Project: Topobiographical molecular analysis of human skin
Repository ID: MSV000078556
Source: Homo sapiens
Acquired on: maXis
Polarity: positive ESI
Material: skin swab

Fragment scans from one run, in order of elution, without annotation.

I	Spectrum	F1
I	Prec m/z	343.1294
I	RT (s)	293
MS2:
[163.0738, 999];
[105.0324, 558];
[164.0767, 170];
[291.1891, 112];
[106.0365, 107];
[163.1166, 66];
[174.9983, 63];
[133.0625, 61];
[213.1376, 56];
[277.2599, 56];
[332.6638, 56];
[157.9977, 53];
[207.1345, 53];
[285.2789, 53];
[307.2867, 53];
[326.0178, 53];
[303.2191, 51];
[240.0120, 48];
[242.2410, 48];
[252.9955, 48]

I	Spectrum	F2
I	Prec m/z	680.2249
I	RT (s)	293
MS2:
[365.1339, 999];
[337.1039, 316];
[366.1357, 239];
[338.1075, 85];
[339.1076, 39];
[525.2089, 38];
[333.8397, 32];
[339.7652, 29];
[353.0826, 29];
[336.1286, 28];
[336.2129, 28];
[453.2311, 28];
[469.1133, 28];
[563.6416, 28];
[106.0373, 27];
[135.1138, 27];
[149.0539, 27];
[198.0624, 27];
[317.1581, 27];
[345.1700, 27];
[345.9461, 27];
[500.0342, 27];
[344.1633, 25];
[447.0724, 25]

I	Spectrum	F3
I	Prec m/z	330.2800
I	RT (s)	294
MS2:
[149.0592, 999];
[105.0320, 284];
[150.0616, 123];
[98.9790, 75];
[179.0296, 57];
[295.1893, 55];
[293.2387, 53];
[143.0142, 51];
[312.2207, 49];
[169.9773, 48];
[210.1212, 48];
[305.2515, 48];
[123.0791, 46];
[140.9838, 44];
[276.2645, 44];
[271.9000, 40];
[313.3072, 40];
[145.0138, 39];
[190.1135, 39];
[248.1405, 39];
[135.1092, 37];
[146.0954, 37];
[151.0779, 37];
[243.2168, 37];
[264.2601, 37];
[277.2667, 37];
[294.2812, 37];
[106.0345, 35]

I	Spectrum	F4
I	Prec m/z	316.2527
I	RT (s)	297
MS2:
[149.0592, 999];
[105.0317, 249];
[150.0601, 120];
[155.0564, 88];
[128.0648, 62];
[141.0522, 62];
[177.0849, 62];
[98.9829, 55];
[127.0723, 55];
[179.1386, 55];
[204.1040, 55];
[257.1432, 55];
[106.0373, 53];
[175.1562, 53];
[178.0943, 53];
[243.0648, 53];
[123.1165, 50];
[299.2062, 50];
[160.9579, 48];
[172.1146, 48];
[280.2574, 48];
[95.0858, 45];
[133.0969, 45];
[148.1233, 45]

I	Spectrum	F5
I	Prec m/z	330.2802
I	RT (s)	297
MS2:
[149.0582, 999];
[294.2774, 559];
[105.0325, 172];
[150.0610, 83];
[295.2787, 82];
[264.2671, 72];
[191.1779, 57];
[312.2874, 54];
[211.2036, 44];
[313.2927, 34];
[135.1162, 25];
[96.0908, 24];
[106.0382, 24];
[287.2835, 24];
[292.2581, 24];
[312.1876, 24];
[165.0932, 23];
[265.2640, 23];
[105.0692, 22];
[124.0959, 22];
[247.1519, 22];
[258.1008, 22];
[96.0772, 22];
[99.1156, 22];
[233.2261, 21];
[111.1168, 20];
[116.0516, 20];
[151.9860, 20]

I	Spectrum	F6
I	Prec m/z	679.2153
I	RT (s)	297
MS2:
[365.1350, 999];
[337.1035, 985];
[366.1388, 404];
[338.1082, 144];
[163.0726, 68];
[339.1136, 63];
[367.1354, 56];
[132.9893, 53];
[339.2124, 53];
[175.0432, 47];
[292.1979, 46];
[185.0003, 42];
[250.9579, 40];
[352.9037, 40];
[261.1078, 39];
[352.2840, 39];
[116.0514, 37];
[351.2250, 37];
[363.9205, 37];
[627.7299, 37];
[628.5820, 37];
[231.0481, 35];
[299.1686, 35];
[329.1885, 35];
[371.0820, 35];
[439.0339, 35];
[471.1270, 35];
[199.0572, 33]

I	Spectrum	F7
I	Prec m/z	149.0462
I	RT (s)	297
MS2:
[105.0319, 999];
[106.0374, 489];
[144.9801, 469];
[107.0923, 408];
[130.0077, 408];
[123.0761, 387];
[116.0559, 306]

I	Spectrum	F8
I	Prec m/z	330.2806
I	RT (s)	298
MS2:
[149.0585, 999];
[294.2750, 208];
[105.0323, 185];
[150.0618, 59];
[295.2820, 53];
[106.0349, 51];
[228.2333, 38];
[312.2848, 35];
[123.0770, 30];
[275.0005, 30];
[293.2094, 30];
[204.1866, 29];
[239.2397, 28];
[313.2545, 27];
[212.2072, 26];
[259.1624, 25];
[119.0845, 24];
[174.9985, 24];
[176.1128, 24];
[275.1620, 24];
[95.0471, 23];
[247.9653, 23];
[314.3040, 23];
[133.1016, 22];
[209.1828, 22];
[265.2696, 22];
[279.9948, 22];
[196.9924, 21]

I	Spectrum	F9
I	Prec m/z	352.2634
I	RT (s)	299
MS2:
[152.0153, 999];
[104.0685, 987];
[168.9749, 769];
[151.0939, 608];
[137.1338, 482];
[186.0024, 482];
[122.0819, 459];
[149.1292, 459];
[333.2952, 402];
[291.0484, 321];
[134.9729, 298];
[193.1271, 287];
[224.0413, 287];
[242.1678, 287];
[140.1023, 275];
[175.1457, 275];
[332.2183, 275];
[135.9953, 264];
[237.9927, 264];
[255.0021, 264];
[223.1445, 253];
[241.1592, 253];
[277.2103, 253];
[109.0101, 241];
[157.0919, 241];
[160.0955, 241];
[196.0502, 241];
[233.0802, 241]

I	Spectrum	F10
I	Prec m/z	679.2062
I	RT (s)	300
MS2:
[365.1344, 999];
[337.1045, 480];
[366.1391, 218];
[338.1067, 75];
[607.4282, 38];
[251.1089, 37];
[263.1075, 37];
[359.1947, 37];
[111.0455, 34];
[157.0919, 34];
[293.1909, 34];
[289.0524, 33];
[225.0194, 30];
[240.1692, 30];
[261.1118, 30];
[313.2020, 30];
[163.0653, 28];
[235.1457, 27];
[335.1667, 27];
[336.2125, 27];
[361.2096, 27];
[421.0175, 27];
[576.8879, 27];
[643.3268, 27];
[367.1237, 21];
[367.1503, 18]

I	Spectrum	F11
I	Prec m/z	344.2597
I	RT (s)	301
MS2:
[163.0741, 999];
[105.0322, 347];
[106.0373, 112];
[121.0625, 104];
[139.0406, 69];
[326.2620, 67];
[199.0345, 62];
[237.9803, 57];
[197.0899, 55];
[104.0687, 52];
[129.0658, 52];
[141.0688, 52];
[296.9064, 52];
[135.1161, 50];
[304.1026, 50];
[121.0822, 47];
[164.0754, 45];
[173.0983, 45]

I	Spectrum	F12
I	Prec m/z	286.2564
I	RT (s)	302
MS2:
[268.2614, 999];
[269.2639, 238];
[238.2509, 101];
[250.2510, 93];
[270.2710, 48];
[239.2587, 47];
[175.1510, 32];
[230.9966, 32];
[202.1178, 31];
[192.1117, 30];
[213.1029, 30];
[241.0512, 30];
[193.1492, 29];
[213.1552, 29];
[251.1246, 29];
[139.1100, 28];
[175.9781, 26];
[251.2349, 26];
[152.1550, 25];
[153.1204, 25];
[271.1104, 25];
[103.0794, 24];
[121.0976, 24];
[123.1166, 24];
[131.1089, 24];
[143.1120, 24];
[181.1212, 24];
[201.1833, 24]

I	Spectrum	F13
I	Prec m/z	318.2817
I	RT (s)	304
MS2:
[300.2865, 999];
[282.2787, 421];
[149.0575, 262];
[145.0627, 181];
[191.0162, 149];
[283.2855, 138];
[301.2893, 135];
[105.0310, 113];
[123.1143, 105];
[271.2828, 100];
[93.0668, 95];
[265.2426, 92];
[316.2842, 86];
[278.1479, 81];
[287.1086, 73];
[233.1226, 70];
[242.0306, 70];
[254.2534, 67];
[280.0844, 67];
[316.3186, 67];
[135.1138, 65];
[243.0307, 65];
[156.0644, 62];
[172.1168, 62];
[181.0062, 62];
[237.2203, 62];
[299.1924, 62];
[127.0746, 59]

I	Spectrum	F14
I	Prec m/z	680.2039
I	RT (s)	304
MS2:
[365.1335, 999];
[337.1031, 645];
[366.1393, 312];
[338.1059, 179];
[367.1417, 75];
[365.1956, 47];
[281.2401, 45];
[365.4347, 41];
[163.0786, 39];
[340.9647, 38];
[267.0500, 36];
[297.0092, 36];
[315.0196, 36];
[206.9257, 34];
[244.1012, 34];
[325.1855, 34];
[357.0162, 34];
[267.9638, 33];
[335.2253, 33];
[366.2108, 33];
[409.1897, 33];
[473.7670, 33];
[310.9746, 31];
[364.9221, 31];
[520.8032, 31];
[188.1148, 30];
[188.9229, 30];
[382.0499, 30]

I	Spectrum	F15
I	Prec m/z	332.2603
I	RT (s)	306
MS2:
[149.0581, 999];
[104.0696, 456];
[105.0313, 195];
[150.0629, 165];
[314.2672, 85];
[122.0791, 80];
[315.2549, 49];
[151.0649, 32];
[105.0724, 29];
[191.1745, 29];
[211.2003, 26];
[269.2670, 26];
[153.1272, 25];
[156.9822, 22];
[309.1541, 22];
[108.0903, 21];
[109.0993, 19];
[110.1005, 19];
[121.0603, 19];
[131.0679, 19];
[213.1464, 19];
[295.1857, 19];
[253.1228, 18];
[97.1001, 18];
[301.0937, 18];
[325.9065, 18];
[95.0822, 17];
[200.0624, 17]

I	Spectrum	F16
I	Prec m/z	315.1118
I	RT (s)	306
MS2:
[149.0580, 999];
[150.0603, 386];
[105.0315, 365];
[300.2875, 234];
[268.2647, 169];
[313.3194, 149];
[279.2317, 99];
[254.2850, 96];
[282.2769, 96];
[244.1664, 85];
[254.3136, 82];
[95.0838, 79];
[151.0680, 79];
[295.1345, 79];
[257.0763, 73];
[280.2374, 73];
[203.0572, 67];
[246.0901, 67];
[269.0714, 67];
[106.0475, 64];
[109.0993, 64];
[137.0923, 64];
[241.1005, 64];
[296.2143, 64];
[238.2534, 61];
[254.0917, 61];
[270.2791, 61];
[100.0738, 58]

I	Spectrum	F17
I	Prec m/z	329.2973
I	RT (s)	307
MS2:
[149.0581, 999];
[268.2591, 303];
[105.0320, 246];
[286.2783, 103];
[269.2693, 93];
[279.2300, 70];
[213.1087, 56];
[119.0866, 50];
[133.0970, 50];
[149.1001, 49];
[239.1104, 49];
[209.1108, 47];
[135.0029, 45];
[218.1976, 45];
[244.0702, 45];
[109.0994, 41];
[137.1342, 41];
[179.1094, 41];
[278.2176, 41];
[327.0617, 41];
[139.9823, 39];
[228.1348, 39];
[256.9967, 39];
[277.2236, 39];
[295.2216, 39];
[104.9550, 37];
[201.0931, 37];
[304.0299, 37]

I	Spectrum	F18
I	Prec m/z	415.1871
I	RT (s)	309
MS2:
[119.0848, 999];
[135.0781, 229];
[172.1123, 158];
[120.0865, 124];
[129.0540, 118];
[136.0856, 94];
[349.1055, 91];
[91.0528, 63];
[107.0850, 60];
[116.0521, 60];
[281.1368, 53];
[105.0630, 51];
[413.3779, 46];
[147.0645, 45];
[103.0491, 42];
[246.2306, 42];
[263.1140, 40];
[259.0950, 39];
[177.0903, 37];
[219.1060, 37];
[135.0514, 36];
[186.1621, 36];
[369.1028, 36];
[117.0671, 34];
[181.1266, 34];
[246.0809, 34];
[275.0794, 34];
[399.0860, 34]

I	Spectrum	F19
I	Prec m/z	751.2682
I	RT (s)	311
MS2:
[437.1916, 999];
[438.1951, 223];
[133.0993, 103];
[391.0916, 95];
[337.1073, 87];
[159.0743, 80];
[332.1385, 72];
[120.0781, 64];
[262.2280, 64];
[113.0976, 61];
[304.1282, 58];
[621.5979, 58];
[748.5328, 58];
[201.1157, 56];
[369.1771, 56];
[409.2226, 56];
[441.0524, 56];
[531.2181, 56];
[268.0193, 53];
[337.1539, 53];
[340.0478, 53];
[399.2053, 53];
[433.2583, 53];
[562.8069, 53];
[309.1614, 50];
[386.0946, 50];
[503.3434, 50];
[561.3175, 50]

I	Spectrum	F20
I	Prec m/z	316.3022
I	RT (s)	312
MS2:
[149.0582, 999];
[105.0314, 389];
[150.0647, 263];
[191.0136, 118];
[155.0570, 110];
[269.2684, 90];
[106.0353, 73];
[256.0828, 73];
[312.0556, 73];
[106.0844, 68];
[171.1015, 68];
[295.1108, 68];
[112.9961, 65];
[127.0566, 62];
[175.1115, 62];
[105.9718, 59];
[189.0760, 56];
[237.0643, 56];
[221.1976, 54];
[264.0759, 54];
[297.9421, 54];
[314.2759, 51]

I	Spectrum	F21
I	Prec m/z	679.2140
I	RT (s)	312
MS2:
[365.1332, 999];
[337.1026, 550];
[366.1382, 298];
[338.1052, 155];
[367.1377, 135];
[339.1028, 41];
[437.1923, 41];
[363.0031, 39];
[368.1434, 39];
[346.1646, 38];
[337.0115, 36];
[338.1515, 36];
[105.0284, 35];
[308.2810, 35];
[335.2142, 35];
[371.2619, 35];
[285.0206, 33];
[543.3195, 33];
[337.2451, 32];
[351.1950, 32];
[409.2422, 32];
[237.1072, 30];
[290.2706, 30];
[359.2513, 30];
[588.4154, 30];
[119.0888, 29];
[251.1058, 29];
[333.9599, 29]

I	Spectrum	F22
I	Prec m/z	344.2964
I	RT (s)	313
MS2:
[308.2930, 999];
[163.0738, 515];
[309.2952, 318];
[326.3026, 215];
[105.0322, 198];
[164.0764, 84];
[278.2824, 78];
[279.2822, 72];
[242.2434, 58];
[291.2657, 44];
[310.2994, 43];
[327.3071, 43];
[225.2184, 42];
[276.2647, 38];
[290.2804, 36];
[106.0383, 29];
[95.0852, 27];
[306.2767, 26];
[328.0242, 26];
[213.1251, 26];
[173.0931, 22];
[99.1175, 19];
[162.8553, 19];
[231.0268, 19];
[263.2743, 19];
[96.0841, 18];
[311.1361, 18];
[328.3133, 18]

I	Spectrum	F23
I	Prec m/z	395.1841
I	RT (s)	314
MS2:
[177.0896, 999];
[105.0325, 165];
[178.0923, 150];
[201.1101, 92];
[273.1692, 87];
[377.1972, 74];
[129.0524, 41];
[106.0352, 36];
[378.1917, 27];
[274.1729, 26];
[337.1021, 23];
[195.1027, 22];
[107.0429, 19];
[165.0877, 19];
[196.1019, 18];
[157.0147, 17];
[123.0426, 17];
[178.2085, 16];
[221.0828, 16];
[231.0932, 16];
[277.1044, 16];
[367.1969, 16];
[111.0434, 15];
[209.1481, 15];
[218.1271, 15];
[250.1017, 15];
[301.1046, 15];
[304.1790, 15]

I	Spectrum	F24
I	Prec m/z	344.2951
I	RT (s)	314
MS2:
[163.0747, 999];
[105.0316, 582];
[308.2918, 212];
[164.0771, 115];
[173.0936, 97];
[329.0259, 72];
[107.0861, 67];
[281.1101, 67];
[209.1078, 62];
[278.2209, 62];
[104.0688, 60];
[165.0829, 60];
[138.1372, 57];
[141.0239, 57];
[156.1067, 57];
[158.0689, 57];
[118.0496, 55];
[226.0734, 55];
[252.1685, 55];
[283.1706, 55];
[287.0379, 55];
[327.3079, 55];
[107.0689, 52];
[130.0751, 52];
[136.0723, 52];
[143.0118, 52];
[285.0271, 52];
[93.0543, 50]

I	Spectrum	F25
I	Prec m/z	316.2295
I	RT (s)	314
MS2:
[149.0581, 999];
[105.0327, 430];
[150.0594, 267];
[106.0474, 208];
[163.0730, 208];
[95.0858, 104];
[211.2003, 95];
[127.0746, 92];
[191.0168, 86];
[281.2095, 80];
[128.0581, 77];
[301.0834, 71];
[139.1133, 68];
[239.2395, 68];
[261.2228, 68];
[297.1395, 68];
[257.1241, 65];
[149.0952, 62];
[231.0328, 62];
[248.1529, 62];
[277.0117, 62];
[301.2170, 62];
[131.0793, 59];
[167.0505, 59];
[262.2246, 59];
[277.2169, 59];
[280.2308, 56];
[155.0623, 50]

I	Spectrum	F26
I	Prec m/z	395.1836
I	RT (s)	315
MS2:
[177.0900, 999];
[105.0318, 349];
[178.0912, 273];
[273.1679, 252];
[201.1107, 169];
[377.1927, 156];
[111.0454, 73];
[337.1013, 73];
[106.0332, 68];
[174.0973, 62];
[206.9056, 62];
[378.2010, 62];
[129.0519, 60];
[291.0417, 60];
[311.1498, 60];
[329.1772, 57];
[177.1298, 55];
[338.1010, 55];
[101.0667, 52];
[149.1291, 52];
[179.0993, 52];
[268.2111, 52];
[274.1812, 52];
[303.1048, 52];
[130.0501, 49];
[172.1171, 49];
[183.0931, 49];
[195.1086, 49]

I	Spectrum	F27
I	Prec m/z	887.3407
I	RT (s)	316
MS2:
[884.4379, 999];
[883.4328, 957];
[671.2925, 808];
[672.2834, 701];
[219.0147, 574];
[241.0048, 553];
[127.0746, 532];
[129.0974, 532];
[885.4564, 532];
[249.1530, 510];
[365.1310, 489];
[111.0425, 468];
[155.0700, 468];
[195.0937, 468];
[217.1005, 468];
[730.4637, 447];
[173.0758, 425];
[256.9392, 425];
[291.0806, 425];
[291.1451, 425];
[337.0927, 425];
[607.3546, 425];
[757.3756, 425];
[177.8981, 404];
[316.2771, 404];
[379.0287, 404];
[573.4738, 404];
[615.1603, 404]

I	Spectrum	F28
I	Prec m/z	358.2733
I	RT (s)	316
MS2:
[163.0739, 999];
[105.0319, 394];
[164.0754, 142];
[104.0700, 105];
[122.0803, 101];
[116.0509, 79];
[313.1967, 65];
[293.0470, 63];
[340.2819, 58];
[134.0943, 54];
[114.0312, 47];
[351.3178, 44];
[145.0997, 42];
[170.9714, 42];
[331.2113, 42];
[339.0656, 42];
[324.2612, 40];
[155.0576, 37];
[333.0447, 37];
[105.0720, 35];
[267.0533, 35];
[279.2266, 35];
[291.0467, 35];
[306.0855, 35];
[133.0648, 33];
[133.9861, 33];
[143.1069, 33];
[151.0729, 33]

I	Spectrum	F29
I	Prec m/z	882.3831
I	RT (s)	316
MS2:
[155.0686, 999];
[865.4033, 941];
[866.4155, 815];
[173.0801, 543];
[217.1052, 281];
[554.9948, 272];
[708.7416, 252];
[121.1019, 243];
[579.2444, 243];
[199.0905, 233];
[462.1163, 233];
[684.8944, 233];
[261.1213, 223];
[323.1273, 223];
[340.2932, 223];
[868.3967, 223];
[112.0450, 213];
[218.1241, 213];
[298.1754, 213];
[387.0638, 213];
[408.1648, 213];
[127.0688, 204];
[154.9611, 204];
[365.1500, 204];
[671.2719, 204];
[673.9340, 204];
[879.2282, 204];
[157.0695, 194]

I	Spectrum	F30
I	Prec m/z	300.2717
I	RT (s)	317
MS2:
[282.2775, 999];
[283.2798, 224];
[252.2654, 143];
[257.2470, 122];
[264.2643, 98];
[285.2776, 60];
[253.2720, 57];
[247.2363, 50];
[258.2453, 48];
[275.2540, 44];
[284.2862, 44];
[276.2549, 35];
[298.2274, 31];
[121.1049, 25];
[298.2717, 25];
[137.0970, 24];
[103.0774, 23];
[195.1160, 23];
[265.2403, 23];
[125.1456, 22];
[95.0809, 21];
[109.0932, 21];
[123.1155, 21];
[132.8975, 21];
[191.0687, 21];
[207.1289, 21];
[243.1611, 21];
[184.0307, 20]

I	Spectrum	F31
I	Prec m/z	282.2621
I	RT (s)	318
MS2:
[264.2650, 999];
[252.2676, 982];
[247.2414, 566];
[266.2516, 549];
[153.1253, 433];
[211.2149, 433];
[249.1437, 433];
[273.8936, 416];
[137.0318, 400];
[140.1494, 400];
[241.1569, 383];
[105.0692, 366];
[225.1090, 366];
[267.0470, 366];
[95.0856, 350];
[223.0495, 350];
[106.0640, 333];
[215.2065, 333];
[248.2502, 333];
[265.2695, 333];
[190.9973, 317];
[211.1455, 317];
[237.0643, 317];
[242.2164, 317]

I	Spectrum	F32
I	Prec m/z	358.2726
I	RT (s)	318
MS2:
[163.0736, 999];
[105.0314, 247];
[164.0768, 115];
[104.0693, 103];
[106.0353, 75];
[340.2766, 63];
[122.0783, 50];
[115.0533, 43];
[169.0687, 43];
[127.0545, 41];
[259.0503, 38];
[155.0008, 36];
[239.0675, 36];
[273.2162, 36];
[137.0877, 34];
[237.9805, 34];
[247.0612, 34];
[294.0427, 34];
[149.0589, 33];
[227.1929, 33];
[293.0421, 29];
[292.0565, 26];
[116.0555, 24]

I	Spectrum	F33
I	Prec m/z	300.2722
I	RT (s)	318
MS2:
[282.2776, 999];
[283.2818, 299];
[257.2454, 125];
[264.2671, 101];
[252.2673, 79];
[275.2564, 60];
[253.2704, 58];
[109.1000, 51];
[298.2174, 50];
[285.2734, 45];
[239.2310, 40];
[121.0997, 39];
[258.2509, 37];
[240.2404, 36];
[265.2618, 32];
[237.1193, 26];
[221.2271, 25];
[284.2847, 25];
[97.0928, 20];
[223.2039, 20];
[133.0984, 19];
[165.1609, 19];
[191.0631, 19];
[276.2552, 19];
[149.1292, 19];
[150.1385, 19];
[167.1430, 19];
[177.1639, 19]

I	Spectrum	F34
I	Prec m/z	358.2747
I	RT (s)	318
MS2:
[163.0738, 999];
[104.0692, 592];
[105.0328, 342];
[164.0764, 200];
[122.0807, 199];
[340.2804, 191];
[116.0523, 72];
[106.0338, 69];
[105.0711, 58];
[293.0432, 58];
[341.2857, 47];
[93.0687, 37];
[253.1134, 37];
[356.2931, 37];
[91.0562, 35];
[221.9699, 35];
[251.0553, 35];
[291.0417, 34];
[294.0426, 34];
[313.2261, 34];
[318.6790, 34];
[322.2737, 34];
[145.0686, 32];
[197.1206, 32];
[119.0882, 31];
[178.0121, 31];
[279.2133, 31];
[106.0721, 29]

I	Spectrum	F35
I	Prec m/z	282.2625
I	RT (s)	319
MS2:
[252.2652, 999];
[111.1209, 899];
[93.0668, 799];
[110.0984, 799];
[135.1138, 799];
[193.0359, 799];
[143.0855, 766];
[213.0797, 766];
[228.0057, 766];
[163.1446, 733];
[211.2031, 733];
[215.2006, 733];
[250.2463, 733];
[109.1015, 699];
[169.0893, 699];
[247.2359, 699];
[254.2693, 699];
[105.0304, 666];
[127.1351, 666];
[139.1109, 666];
[140.1093, 666];
[172.1172, 666];
[195.1743, 666];
[231.0388, 666];
[98.0692, 633];
[205.1933, 633];
[237.0611, 633];
[266.2774, 633]

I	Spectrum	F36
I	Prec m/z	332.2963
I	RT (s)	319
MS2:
[149.0590, 999];
[105.0320, 311];
[150.0621, 171];
[314.2996, 76];
[296.2935, 74];
[106.0345, 57];
[188.9666, 37];
[227.0610, 34];
[265.2143, 34];
[291.0445, 34];
[95.0238, 33];
[167.9537, 33];
[179.0029, 33];
[277.2188, 33];
[297.2882, 33];
[315.3055, 33];
[202.1856, 31];
[221.2241, 31];
[314.1663, 31];
[314.2115, 31];
[320.2354, 31];
[296.1943, 30];
[315.3338, 30];
[91.0505, 29];
[239.2334, 29];
[246.0496, 29];
[292.2011, 29];
[295.1926, 29]

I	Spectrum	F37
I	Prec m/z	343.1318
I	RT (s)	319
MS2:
[163.0739, 999];
[105.0325, 619];
[164.0773, 190];
[341.2567, 80];
[198.0792, 74];
[326.3375, 68];
[77.0391, 65];
[106.0381, 65];
[191.1000, 65];
[297.0675, 65];
[155.1047, 62];
[223.1326, 62];
[293.2011, 62];
[341.2082, 62];
[251.1971, 59];
[265.2499, 59];
[325.1891, 59];
[326.0215, 59];
[107.0490, 56];
[145.0614, 56];
[240.2284, 53]

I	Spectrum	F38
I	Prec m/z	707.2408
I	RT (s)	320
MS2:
[365.1325, 999];
[366.1393, 250];
[367.1433, 169];
[337.0985, 93];
[239.0827, 82];
[249.1341, 73];
[261.1664, 73];
[205.1961, 67];
[453.3115, 67];
[502.2863, 67];
[173.0888, 64];
[300.9868, 64];
[133.1015, 61];
[177.1113, 61];
[206.0971, 61];
[399.1652, 61];
[628.6261, 61];
[155.0849, 58];
[167.1070, 58];
[197.0117, 58];
[332.2143, 58];
[95.0528, 55];
[363.1771, 55];
[417.2889, 55];
[431.8643, 55];
[670.3875, 55];
[672.3605, 55];
[675.4056, 55]

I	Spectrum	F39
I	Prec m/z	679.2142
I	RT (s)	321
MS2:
[365.1337, 999];
[337.1026, 422];
[366.1368, 300];
[338.1067, 134];
[316.1251, 39];
[164.0779, 29];
[339.1042, 26];
[163.0742, 24];
[363.2415, 19];
[367.1373, 19];
[370.6681, 19];
[93.0706, 18];
[237.1193, 17];
[335.0978, 17];
[363.3325, 16];
[109.1056, 16];
[317.1369, 16];
[327.0741, 16];
[339.0070, 16];
[405.0177, 16];
[149.0553, 15];
[219.0412, 15];
[309.3534, 15];
[323.1880, 15];
[344.1502, 15];
[409.2138, 15];
[677.2102, 15];
[190.0805, 14]

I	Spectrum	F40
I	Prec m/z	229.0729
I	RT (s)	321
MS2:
[151.0369, 999];
[105.0329, 328];
[108.0207, 180];
[109.0993, 162];
[157.0645, 127];
[95.0439, 123];
[139.0512, 109];
[211.2118, 105];
[216.0531, 105];
[195.0493, 101];
[152.0414, 96];
[175.1114, 96];
[189.0076, 92];
[213.1261, 92];
[175.1483, 88];
[151.9809, 83];
[197.0153, 83];
[215.0343, 83]

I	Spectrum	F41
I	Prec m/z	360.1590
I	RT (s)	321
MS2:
[163.0739, 999];
[105.0312, 422];
[164.0746, 166];
[116.0518, 154];
[358.2866, 125];
[149.0556, 97];
[106.0340, 63];
[163.9048, 63];
[121.1063, 53];
[122.0797, 53];
[325.1891, 53];
[104.0718, 51];
[334.0905, 51];
[341.3062, 51];
[191.0136, 48];
[129.0251, 46];
[319.1653, 46];
[340.2854, 41]

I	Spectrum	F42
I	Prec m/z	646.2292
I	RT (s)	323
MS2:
[149.0584, 999];
[337.1031, 803];
[315.1205, 452];
[105.0320, 180];
[332.1470, 148];
[150.0615, 129];
[316.1212, 94];
[333.1522, 23];
[151.0657, 19];
[106.0340, 16];
[132.0759, 13];
[317.1255, 11]

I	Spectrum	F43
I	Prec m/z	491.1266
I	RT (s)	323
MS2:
[334.0953, 999];
[149.0564, 257];
[475.1018, 174];
[335.1001, 133];
[337.0972, 129];
[285.0641, 120];
[489.3202, 112];
[249.0338, 104];
[475.3090, 100];
[116.0535, 95];
[428.6890, 95];
[476.0927, 95];
[160.9907, 91];
[312.7056, 91];
[336.0868, 91];
[341.1998, 91];
[232.0705, 83];
[267.0599, 83];
[405.0147, 83];
[472.1716, 83];
[489.2059, 83];
[184.0724, 79];
[275.0464, 79];
[333.9634, 79];
[390.0974, 79];
[477.3527, 79];
[345.0647, 75];
[105.0323, 70]

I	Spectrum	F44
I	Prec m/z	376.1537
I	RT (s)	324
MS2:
[149.0571, 999];
[105.0311, 166];
[150.0607, 154];
[337.1015, 106];
[106.0365, 71];
[151.0909, 56];
[374.3171, 48];
[119.0843, 47];
[264.0757, 45];
[187.0500, 42];
[121.0625, 40];
[189.1250, 40];
[169.1228, 39];
[221.0821, 39];
[239.0888, 39];
[135.1136, 37];
[143.1021, 34];
[155.1071, 34];
[348.1090, 34];
[359.1568, 34];
[158.9602, 32];
[192.1766, 32];
[242.0924, 32];
[313.2013, 32];
[333.0918, 32];
[202.1064, 31];
[338.3447, 31];
[371.2232, 31]

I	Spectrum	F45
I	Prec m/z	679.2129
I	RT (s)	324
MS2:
[365.1337, 999];
[337.1023, 558];
[366.1366, 292];
[338.1069, 232];
[367.1400, 61];
[339.1057, 36];
[163.0738, 31];
[169.8346, 31];
[105.0318, 29];
[111.0810, 29];
[562.9006, 25];
[655.3282, 25];
[337.2047, 24];
[485.8955, 24];
[605.4156, 24];
[141.0876, 23];
[149.0563, 23];
[280.1441, 23];
[343.1487, 23];
[676.6720, 23];
[251.0583, 22];
[328.0851, 22];
[480.8773, 22];
[489.3111, 22];
[564.0380, 22];
[620.2001, 22];
[368.1458, 21];
[365.0805, 18]

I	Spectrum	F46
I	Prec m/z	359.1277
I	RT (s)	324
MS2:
[163.0742, 999];
[105.0323, 465];
[149.0580, 408];
[116.0524, 153];
[164.0790, 116];
[150.0622, 66];
[293.0437, 66];
[106.0350, 61];
[283.1772, 46];
[296.8892, 46];
[117.0536, 42];
[220.2168, 42];
[255.9967, 42];
[357.1964, 42];
[125.1010, 41];
[291.0432, 41];
[319.0871, 41];
[139.0382, 39];
[170.9740, 39];
[295.0388, 39];
[324.7374, 39];
[95.0843, 37];
[109.1014, 37];
[154.9660, 37];
[167.1044, 37];
[104.0657, 35];
[227.9545, 35];
[356.2816, 28]

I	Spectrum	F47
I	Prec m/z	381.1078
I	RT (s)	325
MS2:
[320.2387, 999];
[338.1010, 882];
[151.1437, 764];
[323.1878, 735];
[131.0815, 705];
[203.0542, 676];
[379.1470, 676];
[360.0955, 646];
[185.9991, 617];
[342.0556, 617];
[347.2340, 617];
[352.1901, 588];
[365.3017, 588];
[149.0587, 558];
[150.0580, 558];
[209.1335, 558];
[221.0613, 558];
[313.2504, 558];
[343.2628, 558];
[363.2147, 558];
[331.2143, 529];
[363.2429, 470];
[365.2241, 441]

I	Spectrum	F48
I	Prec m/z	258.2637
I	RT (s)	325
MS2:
[117.0914, 999];
[177.1615, 795];
[240.2653, 704];
[156.1016, 613];
[132.0804, 590];
[134.9358, 568];
[227.0338, 568];
[105.0328, 545];
[125.0954, 545];
[139.8528, 522];
[163.0695, 522];
[255.9743, 522];
[123.0811, 500];
[139.1132, 500];
[220.2137, 500];
[241.1837, 500];
[121.0974, 477];
[133.0853, 477];
[173.0809, 477];
[95.0818, 454];
[103.0723, 454];
[107.0839, 454];
[137.0596, 454];
[160.1466, 454];
[179.1731, 454];
[131.1042, 431];
[159.1167, 431];
[221.1588, 431]

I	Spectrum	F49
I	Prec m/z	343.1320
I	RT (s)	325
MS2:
[163.0732, 999];
[105.0317, 637];
[164.0760, 247];
[106.0474, 118];
[92.0587, 69];
[267.0498, 66];
[326.0140, 66];
[106.0311, 63];
[216.1786, 63];
[114.1486, 60];
[122.0796, 60];
[165.0776, 60];
[255.1035, 60];
[267.8985, 60];
[325.1638, 60];
[231.2049, 57];
[319.2184, 57];
[324.2574, 57];
[114.0531, 55];
[275.1945, 55];
[305.1538, 55];
[307.1865, 49];
[341.2503, 43]

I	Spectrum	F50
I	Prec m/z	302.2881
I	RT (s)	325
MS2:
[284.2923, 999];
[285.2939, 307];
[113.0615, 132];
[266.2820, 116];
[254.2823, 113];
[153.0882, 81];
[207.1000, 81];
[221.2239, 81];
[113.9851, 75];
[153.1202, 75];
[166.9219, 72];
[263.0847, 72];
[155.0031, 69];
[286.3188, 69];
[95.0804, 66];
[144.0812, 63];
[240.2680, 63];
[255.2845, 63];
[260.9606, 63];
[153.0513, 60];
[181.1585, 60];
[197.1121, 60];
[223.1294, 60];
[225.1594, 60];
[231.0537, 60];
[251.1622, 60];
[258.2409, 60];
[284.3325, 60]

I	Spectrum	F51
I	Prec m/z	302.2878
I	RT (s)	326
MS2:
[284.2926, 999];
[285.2961, 277];
[113.0616, 105];
[269.2088, 83];
[254.2839, 72];
[266.2865, 72];
[239.0519, 57];
[111.1230, 55];
[122.0028, 55];
[267.2869, 55];
[127.0768, 52];
[260.9929, 50];
[117.0666, 48];
[147.1160, 48];
[219.1648, 48];
[109.0993, 46];
[123.1143, 46];
[209.1854, 46];
[124.1134, 44];
[233.0164, 44];
[241.2765, 44];
[143.1235, 41];
[167.1044, 41];
[195.1631, 41];
[227.1988, 41];
[279.1435, 41];
[240.2679, 33];
[255.2828, 28]
